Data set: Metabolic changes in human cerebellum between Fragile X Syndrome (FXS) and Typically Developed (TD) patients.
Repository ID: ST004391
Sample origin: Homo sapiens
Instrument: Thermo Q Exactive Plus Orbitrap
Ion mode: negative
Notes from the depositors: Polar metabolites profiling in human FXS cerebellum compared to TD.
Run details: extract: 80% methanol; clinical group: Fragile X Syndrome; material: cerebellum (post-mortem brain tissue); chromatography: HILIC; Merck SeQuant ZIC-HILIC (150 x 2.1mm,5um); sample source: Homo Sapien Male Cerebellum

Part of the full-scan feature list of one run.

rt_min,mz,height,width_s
10.41,380.985,2.9e4,12
10.41,607.175,2.3e4,7
10.43,325.066,1.8e5,11
10.43,401.060,1.7e5,10
10.43,130.032,7.4e4,10
10.43,386.006,4.4e4,7
10.43,456.981,2.9e4,10
10.43,445.025,2.7e4,12
10.43,629.157,2.3e4,6
10.43,200.056,2.3e4,9
10.43,502.983,2.0e4,11
10.43,141.055,2.0e4,16
10.44,341.039,3.9e4,11
10.44,438.083,2.3e4,10
10.44,359.003,2.2e4,11
10.46,107.035,1.3e5,9
10.46,275.089,1.0e5,10
10.46,136.050,4.9e4,7
10.46,424.991,2.8e4,9
10.46,478.962,2.5e4,8
10.46,144.915,2.1e4,23
10.46,643.291,2.0e4,10
10.46,405.012,5.0e4,3
10.46,347.047,3.5e4,11
10.48,138.019,2.1e4,18
10.53,131.035,1.2e5,12
10.53,163.062,1.0e5,26
10.53,134.035,8.9e4,16
10.53,91.029,8.8e4,10
10.53,92.024,8.5e4,16
10.53,107.043,7.3e4,6
10.53,107.024,6.9e4,6
10.53,175.062,6.8e4,15
10.53,105.045,6.5e4,28
10.53,162.066,5.3e4,9
10.53,124.050,5.2e4,22
10.53,147.067,4.6e4,23
10.53,173.046,2.9e4,4
10.53,228.089,2.7e4,4
10.53,201.077,2.4e4,9
10.55,162.960,2.5e4,9
10.60,145.051,1.8e5,12
10.60,157.051,8.7e4,13
10.60,118.040,8.0e4,9
10.60,120.055,7.0e4,28
10.60,116.931,5.7e4,13
10.60,198.078,5.1e4,12
10.60,110.035,4.3e4,12
10.60,138.066,3.9e4,15
10.60,270.825,2.4e4,20
10.60,100.003,2.3e4,10
10.60,127.050,2.3e4,21
10.60,228.089,2.2e4,4
10.60,136.948,2.1e4,28
10.60,200.173,2.1e4,48
10.63,132.056,2.0e5,23
10.63,83.024,1.8e5,22
10.63,148.051,1.1e5,16
10.63,91.029,1.0e5,7
10.63,122.035,1.0e5,9
10.63,150.066,7.6e4,7
10.63,121.051,7.0e4,12
10.63,186.078,6.5e4,12
10.63,82.028,6.0e4,12
10.63,108.019,4.8e4,6
10.63,281.004,4.1e4,10
10.63,260.078,3.6e4,10
10.63,111.055,3.1e4,16
10.63,358.948,2.5e4,11
10.63,174.917,2.4e4,12
10.63,125.034,2.4e4,10
10.63,289.068,2.3e4,10
10.63,152.046,2.3e4,7
10.63,116.034,2.1e4,10
10.65,146.965,1.5e5,26
10.65,85.998,2.7e4,18
10.67,260.026,4.1e4,10
10.67,194.876,2.2e4,12
10.70,149.046,2.6e4,10
10.70,207.139,2.1e4,10
10.72,97.028,2.7e4,23
10.72,201.906,2.6e4,22
10.75,138.019,2.0e4,6
10.77,182.931,2.5e4,18
10.77,233.908,2.3e4,6
10.77,200.173,1.9e4,23
10.80,166.858,1.9e4,16
10.82,115.039,1.4e5,41
10.82,131.035,8.8e4,6
10.82,157.051,7.1e4,6
10.82,130.040,6.7e4,4
10.82,136.050,6.4e4,10
10.82,118.040,5.9e4,4
10.82,172.062,3.4e4,4
10.82,144.066,2.0e4,16
10.85,100.984,1.6e5,69
10.85,166.974,3.6e4,9
10.85,224.916,2.8e4,34
10.89,230.851,2.2e4,11
10.92,118.926,1.3e5,28
